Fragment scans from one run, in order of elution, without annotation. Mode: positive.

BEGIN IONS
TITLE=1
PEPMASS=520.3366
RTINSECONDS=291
86.069 4
104.082 22
124.976 5
184.055 100
185.058 6
502.326 5
520.337 16
END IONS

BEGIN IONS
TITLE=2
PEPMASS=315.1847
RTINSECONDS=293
145.044 7
147.059 8
157.044 6
171.061 13
187.093 100
188.097 13
199.094 15
213.111 15
227.128 8
315.185 15
END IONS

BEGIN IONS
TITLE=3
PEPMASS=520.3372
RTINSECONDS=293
86.033 4
86.069 5
104.081 22
124.976 7
184.055 100
185.057 5
337.264 15
338.267 5
502.326 4
520.337 16
END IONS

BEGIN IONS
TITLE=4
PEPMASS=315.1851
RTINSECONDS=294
147.059 9
171.061 15
187.093 100
188.097 11
196.983 15
199.094 14
211.995 10
213.111 15
282.077 38
284.074 11
END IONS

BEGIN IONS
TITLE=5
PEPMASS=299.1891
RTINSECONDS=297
131.062 46
147.060 43
155.064 41
169.082 15
187.093 100
197.115 45
199.094 16
213.111 18
257.140 37
299.189 62
END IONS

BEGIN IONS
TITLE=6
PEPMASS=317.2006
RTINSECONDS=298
109.077 52
147.096 27
149.075 89
163.092 32
189.108 39
197.115 40
215.127 51
253.180 43
271.193 100
317.201 45
END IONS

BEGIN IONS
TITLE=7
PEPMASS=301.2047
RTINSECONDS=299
117.046 9
121.078 10
131.063 9
145.080 13
149.074 9
171.061 10
187.094 100
188.097 14
199.094 15
213.111 12
END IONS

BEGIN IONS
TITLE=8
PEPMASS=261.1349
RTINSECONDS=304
165.035 8
189.073 3
204.061 3
217.070 6
218.077 10
231.086 64
232.094 83
233.097 12
246.111 5
261.135 100
END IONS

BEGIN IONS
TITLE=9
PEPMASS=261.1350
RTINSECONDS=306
165.035 16
189.074 5
205.069 4
217.070 9
218.077 12
231.086 95
232.094 100
233.097 13
246.111 5
261.135 98
END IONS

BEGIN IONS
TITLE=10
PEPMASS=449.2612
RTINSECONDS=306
81.042 9
95.059 14
109.076 7
112.975 24
123.094 6
135.094 6
147.096 5
169.006 16
337.264 100
338.268 25
END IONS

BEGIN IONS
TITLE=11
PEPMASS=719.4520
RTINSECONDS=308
349.225 5
371.211 100
372.214 23
373.220 7
385.228 5
389.223 81
390.226 23
716.446 5
717.367 4
717.454 6
END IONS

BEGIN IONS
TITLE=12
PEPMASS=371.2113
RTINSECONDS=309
83.059 2
95.058 2
109.077 2
121.080 1
153.106 3
305.200 1
337.228 2
351.181 1
353.197 2
371.210 100
END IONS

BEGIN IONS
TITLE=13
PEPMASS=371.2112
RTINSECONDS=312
107.062 1
145.082 1
147.094 1
155.064 1
201.147 1
211.132 1
243.195 1
253.181 1
353.199 1
371.211 100
END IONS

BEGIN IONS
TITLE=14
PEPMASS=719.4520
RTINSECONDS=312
371.211 100
372.215 24
373.217 3
389.222 24
390.226 5
END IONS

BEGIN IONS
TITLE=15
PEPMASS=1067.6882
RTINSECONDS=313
371.211 100
372.215 22
373.218 3
389.223 25
390.226 6
719.451 15
720.454 7
END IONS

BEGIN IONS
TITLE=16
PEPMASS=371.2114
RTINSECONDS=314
119.065 1
135.095 1
159.095 1
211.132 1
243.198 2
253.072 1
253.180 2
319.155 1
353.203 1
371.212 100
END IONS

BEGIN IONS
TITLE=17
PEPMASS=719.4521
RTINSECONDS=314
371.211 100
372.215 24
373.221 5
389.223 23
390.226 5
END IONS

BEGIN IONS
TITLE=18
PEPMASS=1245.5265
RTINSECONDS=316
241.090 2
453.176 3
473.201 3
519.302 3
625.252 4
777.437 3
779.460 3
815.339 3
1141.478 3
1245.529 100
END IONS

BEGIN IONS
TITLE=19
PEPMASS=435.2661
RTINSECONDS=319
95.058 11
98.958 19
109.076 11
121.077 14
135.094 13
154.990 27
265.241 8
339.280 100
340.282 19
435.265 23
END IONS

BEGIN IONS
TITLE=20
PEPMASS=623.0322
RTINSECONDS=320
331.944 9
393.960 13
413.970 9
415.965 9
455.982 15
475.989 12
477.985 29
540.002 75
558.015 23
623.031 100
END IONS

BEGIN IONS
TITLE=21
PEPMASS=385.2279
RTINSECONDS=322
159.097 25
233.066 14
269.212 19
299.014 15
315.039 16
317.022 15
327.075 25
330.061 18
335.035 22
385.227 100
END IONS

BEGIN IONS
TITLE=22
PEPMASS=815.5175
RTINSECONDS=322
309.067 1
327.077 1
331.220 1
345.088 12
346.093 3
401.048 2
475.208 1
812.560 1
813.500 1
815.517 100
END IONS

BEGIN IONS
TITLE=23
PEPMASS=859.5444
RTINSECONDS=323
169.009 5
313.263 4
391.236 3
395.274 2
407.248 3
459.243 2
493.325 2
549.317 6
857.507 3
859.545 100
END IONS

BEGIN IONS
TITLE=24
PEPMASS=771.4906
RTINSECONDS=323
169.007 1
335.037 1
345.089 1
383.037 2
384.041 1
401.047 5
419.057 1
768.524 1
769.488 2
771.490 100
END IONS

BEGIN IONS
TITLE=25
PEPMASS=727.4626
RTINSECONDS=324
121.077 1
147.096 1
201.142 1
337.262 1
467.363 1
724.452 1
724.514 1
725.427 2
725.476 1
727.463 100
END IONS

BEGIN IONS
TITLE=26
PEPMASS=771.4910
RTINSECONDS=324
133.076 2
285.208 2
301.225 2
339.285 3
391.239 3
459.260 2
473.264 4
768.488 2
769.481 6
771.489 100
END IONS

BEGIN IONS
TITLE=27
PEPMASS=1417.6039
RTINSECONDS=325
155.049 3
539.207 2
557.217 2
625.247 2
712.287 2
729.297 2
883.363 3
901.375 2
1055.437 2
1417.605 100
END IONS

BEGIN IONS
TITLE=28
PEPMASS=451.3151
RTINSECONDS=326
95.059 10
112.975 19
121.077 11
135.094 9
147.096 6
169.007 15
339.280 100
340.284 24
433.307 7
451.314 7
END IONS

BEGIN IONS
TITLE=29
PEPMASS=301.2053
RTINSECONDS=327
105.044 10
117.046 33
131.063 36
133.079 100
134.081 10
143.064 19
145.080 12
159.096 61
173.113 49
185.113 20
END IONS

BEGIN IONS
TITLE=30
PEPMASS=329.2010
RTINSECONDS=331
149.075 6
157.044 4
171.061 20
187.094 100
188.097 12
199.094 13
213.111 27
214.114 4
227.127 11
269.176 6
END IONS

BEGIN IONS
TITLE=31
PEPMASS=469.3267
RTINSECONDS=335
121.077 57
133.078 63
137.037 100
145.080 52
147.096 54
159.097 65
173.113 54
187.130 86
201.146 64
339.258 53
END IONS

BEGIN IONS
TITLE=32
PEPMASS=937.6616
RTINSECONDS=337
231.159 11
245.176 16
323.263 9
341.275 64
342.278 17
433.305 8
451.316 30
452.319 10
469.327 100
470.330 33
END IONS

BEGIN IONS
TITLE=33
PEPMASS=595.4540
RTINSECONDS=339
123.093 5
135.093 4
181.064 3
201.143 3
307.212 7
311.211 31
312.211 5
527.303 4
593.385 10
595.453 100
END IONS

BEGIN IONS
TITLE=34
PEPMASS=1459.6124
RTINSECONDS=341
377.256 10
453.170 4
493.320 9
515.308 12
516.313 6
521.272 4
521.323 15
711.290 5
943.385 5
1459.610 100
END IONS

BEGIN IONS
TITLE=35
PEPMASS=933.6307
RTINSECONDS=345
155.050 21
339.259 39
341.275 20
353.297 38
431.289 35
449.300 100
450.302 30
451.311 24
467.310 54
577.349 27
END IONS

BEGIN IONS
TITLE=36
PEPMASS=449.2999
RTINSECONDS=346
119.062 8
133.078 13
145.079 16
147.095 10
159.097 17
173.113 16
185.113 19
435.326 12
447.279 16
449.297 100
END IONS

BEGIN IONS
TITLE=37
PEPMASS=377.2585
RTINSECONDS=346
81.042 7
95.057 12
130.979 12
159.096 8
279.143 9
320.188 7
337.193 20
338.204 8
355.210 9
377.258 100
END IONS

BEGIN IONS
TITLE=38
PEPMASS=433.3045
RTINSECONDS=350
147.095 15
159.096 15
185.114 15
187.130 18
211.132 20
323.192 24
337.206 14
363.223 20
415.294 16
433.305 100
END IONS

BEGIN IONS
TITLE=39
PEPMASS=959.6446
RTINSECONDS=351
491.309 100
492.313 32
493.324 34
494.327 9
END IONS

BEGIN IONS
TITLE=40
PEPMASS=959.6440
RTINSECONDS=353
491.309 100
492.313 34
493.322 15
494.327 3
509.320 3
END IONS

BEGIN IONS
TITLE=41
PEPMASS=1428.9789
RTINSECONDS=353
491.310 100
492.313 30
493.321 13
509.321 4
959.643 4
960.642 3
END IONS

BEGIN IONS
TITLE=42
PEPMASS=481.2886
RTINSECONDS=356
355.217 43
356.219 10
373.225 2
479.310 2
479.344 2
481.289 100
END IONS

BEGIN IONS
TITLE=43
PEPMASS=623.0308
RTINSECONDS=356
331.944 9
393.964 14
413.969 9
415.969 8
455.982 13
475.990 14
477.985 32
540.004 69
558.016 21
623.031 100
END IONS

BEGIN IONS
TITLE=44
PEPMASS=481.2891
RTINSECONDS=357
149.077 2
179.014 2
201.110 2
243.161 2
355.216 51
356.219 10
373.227 2
479.311 3
479.338 4
481.289 100
END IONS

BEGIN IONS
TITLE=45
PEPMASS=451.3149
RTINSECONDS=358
133.078 23
159.096 30
171.098 33
173.112 26
185.114 32
187.129 27
197.115 24
431.289 71
432.293 26
449.300 100
END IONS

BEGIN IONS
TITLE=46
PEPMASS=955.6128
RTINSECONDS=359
177.033 6
449.301 5
489.294 100
489.796 29
490.298 29
507.305 22
508.309 8
722.454 14
722.955 14
723.457 8
END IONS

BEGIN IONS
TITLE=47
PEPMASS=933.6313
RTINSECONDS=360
137.038 12
155.050 20
339.259 21
431.289 36
432.292 11
449.300 100
450.304 34
451.307 6
467.311 22
468.314 6
END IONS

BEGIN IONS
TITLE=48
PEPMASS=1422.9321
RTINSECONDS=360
177.033 8
489.294 100
490.298 31
491.303 7
507.305 44
508.308 14
509.313 3
955.612 11
956.616 7
END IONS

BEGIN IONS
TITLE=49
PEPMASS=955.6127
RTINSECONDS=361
177.033 6
489.294 100
489.796 29
490.298 30
491.302 4
507.305 23
508.309 8
722.454 7
722.954 8
723.456 4
END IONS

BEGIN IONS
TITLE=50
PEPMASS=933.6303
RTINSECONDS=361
137.038 10
155.050 19
339.259 21
431.289 34
432.292 11
449.300 100
450.303 33
451.307 5
467.311 22
468.314 7
END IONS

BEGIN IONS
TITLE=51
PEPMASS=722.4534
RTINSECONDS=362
177.033 25
449.300 5
489.294 100
489.795 11
490.298 33
491.301 6
507.305 28
508.308 9
END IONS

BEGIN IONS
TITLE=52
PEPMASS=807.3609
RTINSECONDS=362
135.019 26
247.080 84
248.083 11
359.138 100
360.142 22
471.194 58
472.198 16
583.250 27
695.305 17
807.360 74
END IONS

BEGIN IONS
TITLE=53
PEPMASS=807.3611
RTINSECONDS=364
135.019 37
247.080 100
248.083 13
359.138 100
360.141 21
471.195 55
472.198 12
583.252 23
695.306 13
807.360 45
END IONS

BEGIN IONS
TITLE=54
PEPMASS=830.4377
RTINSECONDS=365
113.035 31
151.056 6
225.098 5
275.148 5
376.306 8
379.275 100
380.279 30
827.498 7
828.514 4
830.431 7
END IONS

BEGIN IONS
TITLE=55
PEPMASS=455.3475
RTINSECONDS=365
107.061 53
109.076 58
121.077 63
133.078 86
145.079 73
159.096 77
173.113 69
185.116 53
187.131 100
201.147 88
END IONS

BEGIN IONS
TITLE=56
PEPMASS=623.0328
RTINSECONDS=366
393.963 15
413.970 15
415.967 9
455.986 13
475.986 12
477.987 33
540.004 82
541.009 7
558.015 27
623.031 100
END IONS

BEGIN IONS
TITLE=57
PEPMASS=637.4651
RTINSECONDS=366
311.205 5
349.226 17
350.230 4
353.221 13
393.082 4
525.176 3
581.241 10
582.245 4
635.424 3
637.464 100
END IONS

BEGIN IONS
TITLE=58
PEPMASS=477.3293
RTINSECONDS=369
133.082 1
145.078 1
147.094 1
187.128 1
189.147 1
218.185 1
421.303 1
474.306 2
475.307 5
477.329 100
END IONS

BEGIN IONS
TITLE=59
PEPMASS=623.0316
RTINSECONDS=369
393.966 15
413.969 9
415.967 10
455.982 13
475.990 19
477.986 23
540.005 73
541.003 10
558.016 26
623.033 100
END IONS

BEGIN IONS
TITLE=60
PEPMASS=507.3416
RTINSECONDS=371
99.053 3
109.041 4
193.104 3
227.166 3
447.316 22
448.318 7
449.299 6
504.309 4
505.322 12
507.341 100
END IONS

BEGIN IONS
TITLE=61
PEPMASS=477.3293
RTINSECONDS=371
105.045 16
107.063 27
121.077 15
145.078 18
211.134 11
307.098 16
308.107 11
363.164 12
475.315 100
477.328 58
END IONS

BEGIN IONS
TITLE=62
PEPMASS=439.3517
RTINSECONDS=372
95.059 66
119.063 58
121.078 93
133.079 58
147.096 100
161.112 70
175.129 56
187.129 59
189.146 68
203.162 65
END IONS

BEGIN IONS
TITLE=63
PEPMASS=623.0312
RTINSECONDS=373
393.964 15
413.974 8
415.967 9
455.982 11
475.989 16
477.986 28
540.006 80
541.004 8
558.014 22
623.030 100
END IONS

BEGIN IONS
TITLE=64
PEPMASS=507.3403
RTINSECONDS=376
95.059 3
123.020 3
135.095 3
137.035 4
283.248 4
295.224 4
473.313 4
504.372 5
505.329 11
507.341 100
END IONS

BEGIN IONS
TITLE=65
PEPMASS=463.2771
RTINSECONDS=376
131.022 1
145.006 1
159.097 1
177.035 2
195.050 1
355.216 32
356.217 9
357.219 2
461.306 3
463.277 100
END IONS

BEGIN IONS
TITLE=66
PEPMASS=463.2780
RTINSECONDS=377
137.040 6
159.095 5
161.111 7
171.099 4
177.037 9
295.156 5
355.215 35
356.216 11
433.307 4
463.278 100
END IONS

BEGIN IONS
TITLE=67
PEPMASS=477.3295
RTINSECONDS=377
123.018 3
137.036 5
160.034 3
474.298 13
475.315 12
477.328 100
END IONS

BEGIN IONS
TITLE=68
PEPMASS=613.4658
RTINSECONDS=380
95.060 4
125.072 6
147.096 4
159.095 4
317.200 5
611.428 5
613.466 100
END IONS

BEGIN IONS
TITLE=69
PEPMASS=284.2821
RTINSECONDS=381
88.049 15
102.065 7
284.283 100
END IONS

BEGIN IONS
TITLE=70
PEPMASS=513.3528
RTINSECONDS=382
93.043 6
256.252 10
283.245 5
284.250 4
453.329 100
454.333 38
455.329 3
511.371 7
511.422 4
513.352 29
END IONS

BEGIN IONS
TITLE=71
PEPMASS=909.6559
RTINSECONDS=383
137.036 2
305.139 2
624.498 2
648.637 2
905.753 4
906.755 5
909.657 100
END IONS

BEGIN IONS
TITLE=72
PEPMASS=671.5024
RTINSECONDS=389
225.149 7
313.262 6
530.459 9
531.447 7
573.470 5
575.504 28
669.443 8
669.482 6
669.948 7
671.507 100
END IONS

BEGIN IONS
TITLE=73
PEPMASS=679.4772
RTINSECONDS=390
93.044 1
349.228 13
350.230 3
353.222 29
354.224 4
355.226 2
676.507 4
677.445 2
679.476 100
END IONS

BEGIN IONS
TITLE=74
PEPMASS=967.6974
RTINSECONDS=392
173.132 3
532.139 2
964.672 3
967.699 100
END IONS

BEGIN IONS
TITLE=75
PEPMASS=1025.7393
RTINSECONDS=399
905.751 2
1023.683 2
1025.740 100
END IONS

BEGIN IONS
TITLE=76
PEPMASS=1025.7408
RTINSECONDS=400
1023.677 3
1025.739 100
END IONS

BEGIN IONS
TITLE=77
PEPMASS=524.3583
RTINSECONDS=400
81.041 3
97.073 3
337.261 5
381.186 3
521.415 12
522.416 9
522.597 3
524.357 100
END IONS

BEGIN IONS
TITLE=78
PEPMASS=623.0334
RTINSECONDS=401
331.943 11
393.963 16
413.970 16
455.983 18
475.991 19
477.984 30
540.005 84
541.005 13
558.017 34
623.032 100
END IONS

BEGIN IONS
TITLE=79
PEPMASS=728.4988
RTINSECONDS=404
293.195 9
536.489 18
537.506 10
554.509 16
611.465 7
629.484 7
631.489 10
686.437 9
725.483 11
728.499 100
END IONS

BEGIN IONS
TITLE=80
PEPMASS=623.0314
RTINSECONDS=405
331.942 9
393.962 20
413.970 14
455.981 18
475.992 20
477.986 33
540.003 84
541.010 11
558.013 27
623.031 100
END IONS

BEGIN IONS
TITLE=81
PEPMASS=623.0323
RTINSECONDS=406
331.947 13
393.961 16
413.971 13
455.983 19
475.991 17
477.985 30
540.004 89
541.008 13
558.014 31
623.033 100
END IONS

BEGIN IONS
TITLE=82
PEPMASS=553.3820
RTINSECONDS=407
153.107 2
173.135 4
255.108 2
495.298 2
550.629 14
551.631 9
553.380 100
END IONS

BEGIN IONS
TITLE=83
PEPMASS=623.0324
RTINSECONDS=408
331.946 9
393.967 17
413.969 14
415.965 11
455.984 15
475.989 17
477.983 30
540.005 75
558.016 20
623.033 100
END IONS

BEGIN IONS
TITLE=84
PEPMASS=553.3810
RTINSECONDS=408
123.019 2
175.093 2
176.049 2
184.874 2
237.095 2
355.063 2
550.626 14
551.501 2
551.629 9
553.379 100
END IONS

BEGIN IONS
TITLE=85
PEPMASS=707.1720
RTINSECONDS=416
276.255 5
277.212 3
355.059 7
357.060 6
358.057 5
359.028 3
361.018 4
607.390 4
705.514 3
707.170 100
END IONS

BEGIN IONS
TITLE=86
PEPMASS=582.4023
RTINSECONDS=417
85.074 1
115.089 2
173.133 2
282.262 2
430.297 1
579.429 2
580.440 3
582.401 100
END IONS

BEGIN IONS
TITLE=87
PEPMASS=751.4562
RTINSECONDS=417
120.942 7
565.389 13
619.465 7
635.467 19
636.464 7
654.476 6
663.365 8
717.450 8
748.537 100
749.540 59
END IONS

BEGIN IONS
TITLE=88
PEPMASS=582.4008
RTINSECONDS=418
80.922 2
173.139 2
365.097 2
579.436 8
580.444 7
582.403 100
END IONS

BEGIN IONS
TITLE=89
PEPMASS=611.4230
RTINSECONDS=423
115.084 4
173.136 3
310.299 2
331.182 2
371.226 2
609.345 2
611.423 100
END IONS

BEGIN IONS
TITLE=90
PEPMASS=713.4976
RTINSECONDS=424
247.228 10
272.246 16
282.265 23
536.502 100
537.502 25
554.514 24
575.502 34
599.503 21
613.482 15
713.493 41
END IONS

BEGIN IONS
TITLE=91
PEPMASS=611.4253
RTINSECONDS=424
173.134 2
203.011 1
327.330 1
609.335 4
609.396 2
611.423 100
END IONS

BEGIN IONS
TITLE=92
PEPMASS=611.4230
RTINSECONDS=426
173.135 2
311.211 1
609.379 2
609.446 1
611.423 100
END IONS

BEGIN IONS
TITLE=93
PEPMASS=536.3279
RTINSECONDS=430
253.028 67
254.033 13
282.266 26
309.094 72
310.097 21
327.107 13
365.159 100
366.161 22
421.225 15
499.273 67
END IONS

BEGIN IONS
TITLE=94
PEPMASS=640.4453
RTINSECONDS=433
109.076 2
231.182 2
429.271 2
637.448 2
638.456 2
640.446 100
END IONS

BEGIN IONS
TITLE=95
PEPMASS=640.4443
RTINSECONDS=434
117.069 1
148.915 1
173.134 3
594.599 1
597.453 1
640.445 100
END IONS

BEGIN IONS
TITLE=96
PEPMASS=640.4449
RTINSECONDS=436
137.036 3
173.135 4
184.870 3
638.645 3
640.444 100
END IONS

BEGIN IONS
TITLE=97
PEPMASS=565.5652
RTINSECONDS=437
281.280 14
282.266 92
283.270 19
299.296 21
300.298 7
309.316 20
310.300 100
311.304 12
327.328 23
565.568 7
END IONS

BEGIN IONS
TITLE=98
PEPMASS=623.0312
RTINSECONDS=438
331.943 9
393.959 15
415.966 10
455.983 12
475.987 16
477.988 22
540.004 71
541.008 10
558.015 21
623.031 100
END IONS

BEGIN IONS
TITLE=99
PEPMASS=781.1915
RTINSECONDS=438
223.051 6
299.053 12
301.049 6
341.008 5
355.062 11
356.059 8
357.064 13
372.094 9
373.092 8
781.189 100
END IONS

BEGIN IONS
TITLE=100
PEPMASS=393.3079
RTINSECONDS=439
83.057 7
197.116 7
215.126 8
241.144 11
253.146 18
267.160 10
268.169 100
269.174 19
270.176 7
393.308 55
END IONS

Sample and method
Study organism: Several mushrooms species
MS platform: impact HD
Extract: methanol
Setting: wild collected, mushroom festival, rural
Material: mushroom fruiting body tissue
Title: Mount Pisgah Mushrooms 2019 Samples
MassIVE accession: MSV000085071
